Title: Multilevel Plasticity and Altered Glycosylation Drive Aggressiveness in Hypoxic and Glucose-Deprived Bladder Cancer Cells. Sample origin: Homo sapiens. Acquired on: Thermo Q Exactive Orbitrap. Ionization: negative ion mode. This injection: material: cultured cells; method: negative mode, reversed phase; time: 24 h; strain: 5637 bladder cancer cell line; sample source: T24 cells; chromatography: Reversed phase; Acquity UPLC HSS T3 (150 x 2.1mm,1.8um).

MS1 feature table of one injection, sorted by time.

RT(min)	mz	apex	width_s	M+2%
6.05	438.858	8.8e4	108	-
6.05	281.856	8.5e4	51	-
6.05	173.045	7.2e4	9	-
6.05	146.024	6.1e4	28	-
6.05	129.091	6.0e4	16	-
6.07	154.898	1.4e5	178	-
6.07	134.914	6.8e4	11	-
6.07	306.860	6.7e4	22	-
6.07	148.942	5.8e4	9	-
6.07	187.929	5.6e4	17	-
6.10	353.871	7.3e4	21	-
6.12	159.979	3.8e5	393	-
6.12	239.129	3.7e5	7	-
6.12	174.948	1.4e5	24	-
6.12	251.166	9.1e4	9	-
6.12	222.899	8.5e4	160	-
6.12	176.906	6.4e4	38	-
6.12	163.872	6.2e4	15	-
6.14	223.101	5.2e5	11	-
6.14	237.887	4.8e5	130	-
6.14	183.914	1.9e5	406	-
6.14	195.939	8.7e4	173	-
6.14	254.942	7.8e4	51	-
6.14	378.846	7.8e4	40	-
6.14	114.933	7.0e4	59	-
6.14	215.869	5.8e4	13	-
6.14	308.771	5.7e4	9	-
6.16	227.202	7.9e4	38	-
6.18	207.139	6.2e4	5	-
6.21	267.161	1.0e5	24	-
6.21	214.890	9.9e4	11	-
6.21	518.833	8.1e4	44	-
6.21	129.019	7.1e4	38	-
6.21	451.862	6.9e4	15	-
6.21	324.880	6.6e4	16	-
6.21	455.792	6.6e4	18	-
6.23	235.973	7.0e4	18	-
6.23	311.871	5.9e4	8	-
6.23	356.976	5.6e4	9	-
6.25	309.172	2.0e5	7	-
6.25	290.894	1.3e5	319	-
6.25	308.886	8.7e4	99	-
6.25	216.854	5.6e4	17	-
6.27	278.908	8.4e4	46	-
6.27	310.932	6.7e4	21	-
6.27	75.008	6.6e4	37	-
6.27	101.924	6.1e4	16	-
6.29	202.009	2.1e5	9	-
6.29	169.887	6.9e4	21	-
6.29	182.905	5.4e4	16	-
6.29	211.947	5.3e4	15	-
6.32	235.171	2.5e5	7	-
6.32	226.971	1.3e5	313	-
6.32	387.860	1.1e5	63	-
6.32	362.875	7.3e4	26	-
6.32	175.018	5.9e4	24	-
6.34	224.166	1.2e5	5	-
6.34	128.959	9.5e4	251	-
6.34	389.893	8.9e4	21	-
6.34	283.876	7.7e4	15	-
6.34	195.874	7.0e4	73	-
6.36	338.895	8.7e4	36	-
6.36	214.891	8.5e4	17	-
6.36	353.871	6.9e4	19	-
6.36	197.963	6.8e4	13	-
6.38	336.881	2.7e5	157	-
6.38	102.922	1.8e5	374	-
6.38	214.865	9.0e4	13	-
6.38	101.060	7.9e4	45	-
6.38	161.933	7.4e4	19	-
6.38	311.877	6.9e4	25	-
6.38	211.908	6.8e4	25	-
6.40	194.956	5.7e4	11	-
6.43	372.902	1.9e5	66	-
6.43	176.961	1.7e5	28	-
6.43	241.218	8.1e4	12	-
6.43	308.908	7.5e4	57	-
6.43	502.860	7.4e4	9	-
6.43	352.852	7.2e4	16	-
6.45	431.185	1.9e5	5	-
6.45	174.967	1.8e5	24	-
6.45	174.948	1.4e5	30	-
6.45	249.870	8.0e4	137	-
6.45	174.894	6.1e4	66	-
6.45	451.862	6.0e4	11	-
6.47	211.134	4.2e5	8	-
6.47	201.150	1.2e5	7	-
6.47	121.906	7.3e4	13	-
6.47	311.858	6.2e4	20	-
6.47	305.910	6.0e4	7	-
6.49	235.171	3.9e5	7	-
6.49	136.932	1.6e5	387	-
6.49	257.998	9.9e4	7	-
6.49	418.896	9.6e4	166	-
6.49	229.181	7.1e4	8	-
6.51	195.139	5.3e5	7	-
6.51	305.928	2.4e5	182	-
6.51	148.967	2.0e5	238	-
6.51	193.877	1.7e5	205	-
6.51	227.166	1.2e5	20	-
6.51	205.840	7.3e4	37	-
6.51	146.928	6.8e4	8	-
6.51	173.957	6.0e4	21	-
6.54	296.884	7.7e4	25	-
6.54	142.868	6.8e4	28	-
6.56	214.891	9.2e4	11	-
6.58	327.230	5.4e5	9	-
6.58	512.301	2.6e5	7	-
6.58	187.845	1.4e5	17	-
6.58	189.842	9.0e4	19	-
6.58	75.008	6.3e4	146	-
6.58	360.971	5.9e4	15	-
6.60	320.045	4.4e5	7	-
6.60	277.053	3.2e5	5	-
6.60	282.997	2.7e5	5	-
6.60	449.175	2.5e5	7	-
6.60	450.003	2.1e5	5	-
6.60	422.984	1.5e5	7	-
6.60	401.063	1.1e5	7	-
6.60	146.024	5.7e4	11	-
6.62	433.013	5.4e5	8	-
6.62	302.058	4.7e5	8	-
6.62	304.072	4.4e5	8	-
6.62	271.105	4.1e5	8	-
6.62	337.035	4.0e5	7	-
6.62	417.041	3.8e5	8	-
6.62	353.037	3.2e5	8	-
6.62	293.026	3.1e5	5	-
6.62	355.070	2.4e5	8	-
6.62	159.886	2.2e5	144	-
6.62	371.042	2.0e5	7	-
6.62	312.013	1.9e5	5	-
6.62	284.994	1.7e5	5	-
6.62	432.016	1.6e5	8	-
6.62	420.990	1.5e5	5	-
6.62	498.968	1.3e5	5	-
6.62	225.111	1.3e5	5	-
6.62	134.874	1.2e5	41	-
6.62	434.030	1.2e5	7	-
6.62	301.059	1.0e5	5	-
6.62	562.971	8.1e4	5	-
6.65	161.884	1.4e5	130	-
6.65	482.995	1.2e5	5	-
6.65	128.996	6.4e4	15	-
6.65	121.943	5.5e4	20	-
6.65	406.951	5.5e4	30	-
6.67	293.177	3.1e5	7	-
6.67	180.862	6.3e4	11	-
6.69	295.156	2.3e5	7	-
6.69	97.011	1.7e5	462	-
6.69	187.929	6.1e4	9	-
6.71	187.876	1.9e5	28	-
6.71	214.899	1.5e5	16	-
6.71	215.165	1.5e5	8	-
6.71	303.913	1.3e5	362	-
6.71	257.920	1.3e5	407	-
6.71	356.977	6.0e4	12	-
6.71	191.924	6.0e4	17	-
6.71	129.091	5.9e4	36	-
6.71	289.796	5.7e4	18	-
6.71	316.870	5.5e4	22	-
6.73	176.961	1.8e5	22	-
6.73	154.947	1.1e5	236	-
6.73	189.871	1.0e5	45	-
6.73	226.945	9.5e4	121	-
6.73	214.890	8.9e4	18	-
6.73	376.814	8.1e4	36	-
6.73	405.865	7.9e4	41	-
6.73	325.834	7.2e4	32	-
6.73	146.944	7.0e4	19	-
6.73	334.866	6.5e4	7	-
6.76	249.150	2.5e5	7	-
6.76	213.150	1.7e5	9	-
6.76	226.966	1.3e5	397	-
6.76	449.849	9.2e4	146	-
6.76	182.885	7.1e4	83	-
6.76	518.833	7.0e4	24	-
6.76	344.958	6.6e4	21	-
6.76	456.789	5.9e4	21	-
6.76	314.819	5.5e4	8	-
6.78	174.942	2.3e5	38	-
6.78	305.079	2.2e5	5	-
6.78	247.873	2.2e5	239	-
6.78	286.977	1.8e5	12	-
6.78	187.848	1.6e5	30	-
6.78	168.875	9.5e4	87	-
6.78	146.928	7.7e4	40	-
6.78	190.913	7.1e4	53	-
6.78	272.960	6.5e4	73	-
6.78	360.971	6.2e4	9	-
6.80	483.808	6.7e4	18	-
6.82	305.918	1.2e5	148	-
6.82	351.186	9.1e4	21	-
6.82	99.008	5.7e4	20	-
6.84	197.852	5.5e5	365	-
6.84	467.836	8.1e4	40	-
6.84	189.849	6.9e4	57	-
6.89	187.843	1.4e5	91	-
6.89	450.264	1.0e5	5	-
6.89	214.891	8.4e4	34	-
